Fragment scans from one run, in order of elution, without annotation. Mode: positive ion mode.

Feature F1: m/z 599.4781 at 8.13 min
| m/z | rel. int. |
|---|---|
| 210.135 | 18 |
| 224.155 | 12 |
| 527.373 | 8 |
| 596.462 | 13 |
| 597.463 | 357 |
| 599.479 | 999 |

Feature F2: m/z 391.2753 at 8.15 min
| m/z | rel. int. |
|---|---|
| 149.001 | 97 |
| 195.079 | 41 |
| 275.109 | 39 |
| 335.143 | 39 |
| 335.181 | 61 |
| 336.213 | 43 |
| 389.228 | 75 |
| 391.276 | 999 |

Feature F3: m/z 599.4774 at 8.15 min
| m/z | rel. int. |
|---|---|
| 123.018 | 8 |
| 210.133 | 16 |
| 224.149 | 15 |
| 323.127 | 8 |
| 596.449 | 19 |
| 597.374 | 9 |
| 597.462 | 335 |
| 599.479 | 999 |

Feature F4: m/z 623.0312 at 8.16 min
| m/z | rel. int. |
|---|---|
| 289.931 | 48 |
| 329.946 | 40 |
| 331.945 | 66 |
| 351.952 | 71 |
| 393.964 | 132 |
| 413.974 | 107 |
| 415.965 | 81 |
| 455.983 | 171 |
| 457.979 | 46 |
| 475.989 | 151 |
| 477.985 | 288 |
| 494.003 | 38 |
| 540.004 | 870 |
| 541.006 | 89 |
| 558.016 | 249 |
| 559.018 | 47 |
| 620.384 | 39 |
| 620.500 | 56 |
| 621.310 | 80 |
| 621.488 | 51 |
| 623.031 | 999 |

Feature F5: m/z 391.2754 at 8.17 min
| m/z | rel. int. |
|---|---|
| 134.070 | 43 |
| 149.000 | 81 |
| 163.049 | 35 |
| 193.065 | 29 |
| 389.222 | 80 |
| 389.268 | 49 |
| 391.274 | 999 |

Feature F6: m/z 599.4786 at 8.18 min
| m/z | rel. int. |
|---|---|
| 137.032 | 6 |
| 195.081 | 7 |
| 224.153 | 10 |
| 237.093 | 9 |
| 293.121 | 7 |
| 463.294 | 7 |
| 596.454 | 7 |
| 596.509 | 10 |
| 597.315 | 8 |
| 597.465 | 298 |
| 599.479 | 999 |

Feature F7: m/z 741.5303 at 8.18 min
| m/z | rel. int. |
|---|---|
| 181.067 | 5 |
| 193.059 | 5 |
| 211.076 | 6 |
| 569.453 | 22 |
| 570.454 | 17 |
| 655.489 | 206 |
| 656.495 | 84 |
| 657.504 | 21 |
| 658.502 | 5 |
| 738.516 | 5 |
| 738.790 | 8 |
| 739.391 | 6 |
| 739.539 | 8 |
| 739.596 | 9 |
| 739.636 | 10 |
| 739.796 | 5 |
| 741.530 | 999 |

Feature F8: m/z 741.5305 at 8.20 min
| m/z | rel. int. |
|---|---|
| 569.452 | 24 |
| 570.450 | 8 |
| 655.492 | 175 |
| 656.492 | 103 |
| 657.497 | 15 |
| 738.575 | 7 |
| 738.777 | 5 |
| 739.453 | 5 |
| 739.557 | 7 |
| 739.597 | 7 |
| 739.653 | 8 |
| 741.531 | 999 |

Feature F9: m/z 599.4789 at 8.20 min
| m/z | rel. int. |
|---|---|
| 123.015 | 8 |
| 195.079 | 7 |
| 210.131 | 9 |
| 308.179 | 5 |
| 324.198 | 9 |
| 463.289 | 7 |
| 596.454 | 13 |
| 597.329 | 5 |
| 597.393 | 9 |
| 597.465 | 235 |
| 599.479 | 999 |

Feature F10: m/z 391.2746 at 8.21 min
| m/z | rel. int. |
|---|---|
| 149.001 | 117 |
| 177.067 | 39 |
| 223.079 | 40 |
| 335.171 | 54 |
| 389.187 | 56 |
| 389.239 | 104 |
| 389.291 | 52 |
| 391.273 | 999 |

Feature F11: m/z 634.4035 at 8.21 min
| m/z | rel. int. |
|---|---|
| 100.082 | 18 |
| 101.040 | 13 |
| 123.017 | 18 |
| 124.997 | 37 |
| 156.114 | 25 |
| 157.063 | 14 |
| 161.082 | 16 |
| 210.131 | 146 |
| 211.133 | 42 |
| 225.057 | 497 |
| 226.062 | 58 |
| 232.115 | 77 |
| 233.119 | 30 |
| 250.124 | 18 |
| 297.264 | 20 |
| 312.172 | 17 |
| 321.235 | 22 |
| 334.156 | 13 |
| 352.164 | 399 |
| 353.168 | 84 |
| 354.166 | 26 |
| 365.195 | 15 |
| 377.255 | 16 |
| 453.217 | 15 |
| 479.269 | 268 |
| 480.272 | 82 |
| 481.272 | 30 |
| 571.509 | 32 |
| 573.486 | 33 |
| 574.487 | 18 |
| 595.452 | 20 |
| 597.458 | 30 |
| 631.526 | 125 |
| 632.381 | 14 |
| 632.527 | 74 |
| 634.404 | 999 |

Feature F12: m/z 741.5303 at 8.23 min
| m/z | rel. int. |
|---|---|
| 569.455 | 19 |
| 570.448 | 6 |
| 655.491 | 191 |
| 656.494 | 81 |
| 657.491 | 24 |
| 738.507 | 8 |
| 738.576 | 9 |
| 738.790 | 8 |
| 739.573 | 9 |
| 739.594 | 10 |
| 739.790 | 8 |
| 741.531 | 999 |

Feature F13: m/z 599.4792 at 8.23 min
| m/z | rel. int. |
|---|---|
| 123.014 | 8 |
| 181.063 | 8 |
| 197.056 | 7 |
| 210.127 | 10 |
| 224.148 | 12 |
| 237.093 | 6 |
| 253.093 | 5 |
| 269.124 | 5 |
| 323.130 | 9 |
| 323.197 | 5 |
| 463.296 | 8 |
| 596.446 | 13 |
| 596.490 | 10 |
| 597.328 | 9 |
| 597.463 | 228 |
| 599.479 | 999 |

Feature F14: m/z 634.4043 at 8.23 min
| m/z | rel. int. |
|---|---|
| 95.055 | 11 |
| 109.072 | 14 |
| 123.016 | 17 |
| 124.996 | 21 |
| 156.117 | 22 |
| 182.133 | 13 |
| 210.132 | 166 |
| 211.135 | 21 |
| 225.057 | 522 |
| 226.058 | 62 |
| 232.114 | 95 |
| 250.090 | 13 |
| 250.133 | 26 |
| 297.265 | 18 |
| 321.231 | 22 |
| 329.150 | 18 |
| 334.149 | 13 |
| 352.165 | 490 |
| 353.168 | 71 |
| 354.170 | 18 |
| 365.192 | 20 |
| 391.280 | 13 |
| 479.182 | 12 |
| 479.270 | 280 |
| 480.272 | 77 |
| 481.274 | 17 |
| 571.505 | 20 |
| 573.489 | 37 |
| 595.447 | 22 |
| 597.470 | 21 |
| 599.472 | 21 |
| 631.479 | 73 |
| 631.523 | 86 |
| 632.520 | 65 |
| 632.584 | 14 |
| 634.404 | 999 |

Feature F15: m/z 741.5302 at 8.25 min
| m/z | rel. int. |
|---|---|
| 147.057 | 6 |
| 177.064 | 5 |
| 365.145 | 5 |
| 569.452 | 22 |
| 570.449 | 14 |
| 655.492 | 225 |
| 656.496 | 68 |
| 657.503 | 25 |
| 738.531 | 5 |
| 738.594 | 7 |
| 738.793 | 8 |
| 739.406 | 6 |
| 739.540 | 11 |
| 739.627 | 10 |
| 741.530 | 999 |

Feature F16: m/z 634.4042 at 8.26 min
| m/z | rel. int. |
|---|---|
| 123.015 | 14 |
| 124.995 | 51 |
| 156.115 | 29 |
| 182.135 | 13 |
| 210.132 | 145 |
| 211.133 | 15 |
| 225.057 | 470 |
| 226.060 | 38 |
| 232.116 | 52 |
| 235.108 | 11 |
| 250.089 | 11 |
| 250.126 | 30 |
| 251.135 | 15 |
| 263.159 | 12 |
| 295.143 | 18 |
| 321.230 | 16 |
| 329.143 | 12 |
| 334.154 | 18 |
| 352.165 | 489 |
| 353.169 | 113 |
| 354.171 | 12 |
| 357.199 | 16 |
| 359.213 | 16 |
| 365.198 | 15 |
| 377.236 | 12 |
| 479.269 | 301 |
| 480.271 | 85 |
| 481.267 | 18 |
| 573.493 | 28 |
| 575.493 | 13 |
| 595.450 | 18 |
| 597.465 | 48 |
| 631.522 | 107 |
| 632.389 | 14 |
| 632.535 | 45 |
| 634.403 | 999 |

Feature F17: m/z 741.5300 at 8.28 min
| m/z | rel. int. |
|---|---|
| 223.078 | 6 |
| 311.101 | 6 |
| 569.454 | 20 |
| 570.460 | 8 |
| 655.491 | 247 |
| 655.632 | 6 |
| 656.493 | 83 |
| 657.507 | 19 |
| 738.521 | 9 |
| 738.588 | 6 |
| 738.782 | 12 |
| 739.386 | 6 |
| 739.439 | 5 |
| 739.563 | 10 |
| 739.604 | 9 |
| 739.671 | 6 |
| 741.530 | 999 |

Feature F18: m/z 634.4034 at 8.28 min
| m/z | rel. int. |
|---|---|
| 100.083 | 20 |
| 124.994 | 21 |
| 156.115 | 25 |
| 181.065 | 12 |
| 185.059 | 14 |
| 209.062 | 13 |
| 210.132 | 210 |
| 211.135 | 17 |
| 225.056 | 492 |
| 226.062 | 46 |
| 232.114 | 74 |
| 233.118 | 15 |
| 250.128 | 26 |
| 297.272 | 14 |
| 312.170 | 21 |
| 321.230 | 34 |
| 322.225 | 14 |
| 334.157 | 13 |
| 352.164 | 461 |
| 353.168 | 114 |
| 354.169 | 17 |
| 365.188 | 17 |
| 377.233 | 12 |
| 479.269 | 262 |
| 480.271 | 75 |
| 481.275 | 21 |
| 571.493 | 14 |
| 573.492 | 32 |
| 595.444 | 15 |
| 597.469 | 43 |
| 631.468 | 36 |
| 631.526 | 100 |
| 632.373 | 14 |
| 632.483 | 22 |
| 632.532 | 71 |
| 634.404 | 999 |

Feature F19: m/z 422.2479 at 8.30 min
| m/z | rel. int. |
|---|---|
| 100.082 | 71 |
| 114.101 | 999 |
| 115.103 | 128 |
| 121.039 | 26 |
| 123.017 | 21 |
| 160.111 | 60 |
| 209.060 | 20 |
| 237.091 | 30 |
| 419.344 | 46 |
| 420.263 | 49 |
| 420.323 | 26 |
| 420.355 | 65 |
| 422.249 | 212 |

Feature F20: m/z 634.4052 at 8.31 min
| m/z | rel. int. |
|---|---|
| 124.995 | 37 |
| 156.116 | 18 |
| 177.068 | 10 |
| 179.051 | 9 |
| 193.063 | 14 |
| 210.131 | 130 |
| 211.140 | 17 |
| 225.057 | 423 |
| 226.059 | 25 |
| 232.117 | 67 |
| 237.090 | 17 |
| 250.086 | 16 |
| 250.126 | 19 |
| 263.113 | 10 |
| 295.137 | 11 |
| 297.267 | 11 |
| 312.165 | 10 |
| 329.150 | 12 |
| 352.164 | 412 |
| 353.167 | 102 |
| 377.233 | 15 |
| 479.270 | 187 |
| 480.274 | 55 |
| 481.277 | 18 |
| 571.505 | 12 |
| 572.504 | 10 |
| 573.493 | 19 |
| 595.442 | 20 |
| 597.469 | 29 |
| 598.464 | 11 |
| 615.466 | 10 |
| 631.526 | 97 |
| 632.433 | 10 |
| 632.480 | 31 |
| 632.534 | 56 |
| 634.405 | 999 |

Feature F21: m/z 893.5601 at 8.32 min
| m/z | rel. int. |
|---|---|
| 538.235 | 30 |
| 539.240 | 999 |
| 540.242 | 402 |
| 541.242 | 82 |
| 583.231 | 21 |
| 609.266 | 22 |
| 610.267 | 37 |
| 611.271 | 51 |
| 615.257 | 241 |
| 616.263 | 75 |
| 889.583 | 27 |
| 890.575 | 26 |
| 893.562 | 223 |

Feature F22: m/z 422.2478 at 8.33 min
| m/z | rel. int. |
|---|---|
| 85.058 | 38 |
| 100.083 | 105 |
| 114.100 | 999 |
| 115.104 | 119 |
| 121.039 | 34 |
| 160.112 | 40 |
| 420.260 | 35 |
| 420.316 | 27 |
| 420.355 | 68 |
| 422.248 | 155 |

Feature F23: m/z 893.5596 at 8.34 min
| m/z | rel. int. |
|---|---|
| 538.228 | 24 |
| 539.240 | 999 |
| 540.243 | 379 |
| 541.246 | 56 |
| 583.231 | 42 |
| 610.272 | 29 |
| 611.280 | 41 |
| 614.246 | 30 |
| 615.256 | 235 |
| 616.260 | 85 |
| 617.266 | 34 |
| 889.584 | 30 |
| 893.563 | 323 |

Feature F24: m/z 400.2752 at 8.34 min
| m/z | rel. int. |
|---|---|
| 121.036 | 33 |
| 123.014 | 35 |
| 398.263 | 40 |
| 400.275 | 999 |

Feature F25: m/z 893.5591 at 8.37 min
| m/z | rel. int. |
|---|---|
| 539.239 | 999 |
| 540.243 | 381 |
| 541.243 | 71 |
| 583.233 | 55 |
| 614.246 | 31 |
| 615.257 | 208 |
| 616.262 | 84 |
| 893.562 | 252 |

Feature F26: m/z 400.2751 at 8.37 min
| m/z | rel. int. |
|---|---|
| 181.065 | 44 |
| 209.062 | 28 |
| 255.108 | 34 |
| 267.105 | 37 |
| 398.256 | 28 |
| 400.275 | 999 |

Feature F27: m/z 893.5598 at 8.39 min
| m/z | rel. int. |
|---|---|
| 538.228 | 22 |
| 539.239 | 999 |
| 540.242 | 291 |
| 541.247 | 75 |
| 583.226 | 30 |
| 614.245 | 38 |
| 615.256 | 199 |
| 616.259 | 89 |
| 617.261 | 22 |
| 893.562 | 251 |

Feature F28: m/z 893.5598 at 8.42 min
| m/z | rel. int. |
|---|---|
| 538.231 | 21 |
| 539.240 | 999 |
| 540.243 | 398 |
| 541.246 | 90 |
| 583.229 | 39 |
| 614.253 | 27 |
| 615.255 | 204 |
| 616.258 | 90 |
| 890.606 | 21 |
| 893.561 | 280 |

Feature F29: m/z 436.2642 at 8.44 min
| m/z | rel. int. |
|---|---|
| 85.058 | 32 |
| 97.036 | 30 |
| 100.083 | 999 |
| 101.085 | 46 |
| 114.100 | 340 |
| 115.109 | 26 |
| 135.054 | 50 |
| 146.094 | 132 |
| 179.085 | 29 |
| 205.067 | 30 |
| 235.113 | 48 |
| 251.113 | 42 |
| 277.158 | 28 |
| 281.119 | 23 |
| 295.138 | 25 |
| 347.131 | 30 |
| 351.170 | 31 |
| 433.296 | 27 |
| 433.316 | 36 |
| 434.281 | 135 |
| 434.362 | 54 |
| 436.264 | 294 |

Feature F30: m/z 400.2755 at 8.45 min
| m/z | rel. int. |
|---|---|
| 114.099 | 32 |
| 123.015 | 40 |
| 311.281 | 25 |
| 398.263 | 47 |
| 400.275 | 999 |

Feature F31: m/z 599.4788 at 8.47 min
| m/z | rel. int. |
|---|---|
| 290.161 | 5 |
| 324.196 | 40 |
| 325.199 | 14 |
| 462.340 | 12 |
| 596.460 | 6 |
| 597.388 | 7 |
| 597.463 | 112 |
| 599.479 | 999 |

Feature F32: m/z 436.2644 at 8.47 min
| m/z | rel. int. |
|---|---|
| 100.083 | 999 |
| 101.085 | 69 |
| 114.101 | 282 |
| 128.082 | 40 |
| 146.094 | 160 |
| 179.082 | 55 |
| 191.048 | 42 |
| 209.059 | 38 |
| 251.078 | 43 |
| 267.104 | 66 |
| 375.205 | 38 |
| 433.276 | 63 |
| 433.359 | 62 |
| 434.287 | 100 |
| 434.341 | 87 |
| 434.368 | 110 |
| 436.267 | 264 |

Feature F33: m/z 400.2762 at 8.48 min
| m/z | rel. int. |
|---|---|
| 331.173 | 27 |
| 400.276 | 999 |

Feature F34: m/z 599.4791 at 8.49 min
| m/z | rel. int. |
|---|---|
| 137.032 | 5 |
| 293.171 | 5 |
| 295.140 | 8 |
| 297.117 | 6 |
| 324.195 | 38 |
| 325.203 | 12 |
| 336.829 | 5 |
| 419.288 | 8 |
| 462.340 | 7 |
| 463.351 | 22 |
| 514.418 | 6 |
| 596.450 | 6 |
| 597.333 | 5 |
| 597.462 | 105 |
| 599.480 | 999 |

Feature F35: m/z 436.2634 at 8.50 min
| m/z | rel. int. |
|---|---|
| 85.056 | 81 |
| 100.083 | 999 |
| 101.085 | 68 |
| 103.026 | 36 |
| 107.023 | 25 |
| 114.100 | 321 |
| 115.103 | 36 |
| 121.040 | 25 |
| 135.055 | 48 |
| 146.095 | 37 |
| 160.113 | 39 |
| 193.066 | 56 |
| 195.080 | 26 |
| 207.079 | 32 |
| 223.075 | 29 |
| 307.141 | 32 |
| 377.146 | 26 |
| 377.229 | 25 |
| 379.165 | 25 |
| 433.289 | 38 |
| 433.321 | 32 |
| 433.358 | 84 |
| 434.286 | 103 |
| 434.336 | 39 |
| 434.376 | 74 |
| 436.264 | 251 |

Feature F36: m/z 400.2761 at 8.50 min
| m/z | rel. int. |
|---|---|
| 114.100 | 46 |
| 397.326 | 29 |
| 398.265 | 26 |
| 400.274 | 999 |

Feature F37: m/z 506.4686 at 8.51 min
| m/z | rel. int. |
|---|---|
| 175.013 | 10 |
| 179.083 | 9 |
| 209.060 | 9 |
| 223.077 | 9 |
| 295.134 | 9 |
| 322.247 | 19 |
| 351.160 | 10 |
| 419.207 | 9 |
| 434.373 | 215 |
| 435.376 | 77 |
| 436.378 | 10 |
| 439.192 | 11 |
| 488.432 | 14 |
| 503.340 | 9 |
| 503.410 | 19 |
| 504.360 | 21 |
| 504.419 | 32 |
| 506.470 | 999 |

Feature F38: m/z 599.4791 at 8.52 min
| m/z | rel. int. |
|---|---|
| 105.039 | 5 |
| 181.064 | 8 |
| 195.081 | 6 |
| 210.130 | 11 |
| 253.095 | 5 |
| 253.136 | 7 |
| 255.105 | 7 |
| 324.196 | 42 |
| 325.200 | 10 |
| 463.353 | 8 |
| 597.311 | 7 |
| 597.464 | 112 |
| 599.479 | 999 |

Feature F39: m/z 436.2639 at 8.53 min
| m/z | rel. int. |
|---|---|
| 100.083 | 999 |
| 101.087 | 79 |
| 103.023 | 29 |
| 114.100 | 381 |
| 115.104 | 53 |
| 121.038 | 30 |
| 123.015 | 36 |
| 146.093 | 74 |
| 193.064 | 28 |
| 205.063 | 45 |
| 209.062 | 33 |
| 221.095 | 42 |
| 223.081 | 39 |
| 263.111 | 29 |
| 265.096 | 31 |
| 277.126 | 37 |
| 381.185 | 34 |
| 398.280 | 47 |
| 433.282 | 41 |
| 433.362 | 88 |
| 434.288 | 110 |
| 434.369 | 82 |
| 436.266 | 264 |

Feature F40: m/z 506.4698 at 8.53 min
| m/z | rel. int. |
|---|---|
| 134.073 | 9 |
| 181.063 | 8 |
| 193.064 | 12 |
| 209.059 | 7 |
| 235.087 | 8 |
| 265.091 | 9 |
| 322.242 | 20 |
| 335.175 | 9 |
| 336.253 | 13 |
| 364.298 | 9 |
| 378.307 | 7 |
| 392.318 | 7 |
| 434.373 | 198 |
| 435.375 | 51 |
| 436.375 | 10 |
| 449.249 | 10 |
| 486.408 | 8 |
| 503.316 | 11 |
| 503.401 | 21 |
| 504.335 | 14 |
| 504.417 | 24 |
| 504.459 | 17 |
| 506.469 | 999 |

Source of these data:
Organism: Lyngbya sp.
Instrument: impact HD
Run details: material: cyanobacterial biomass; shrimp association: shrimp; latitude and longitude as deposited: 10.26 S, 150.77 E; extract: dichloromethane-methanol (2:1); setting: Papua New Guinea
Title: Moorena bouillonii extracts
Keywords: Cyanobacterium, Moorena bouillonii
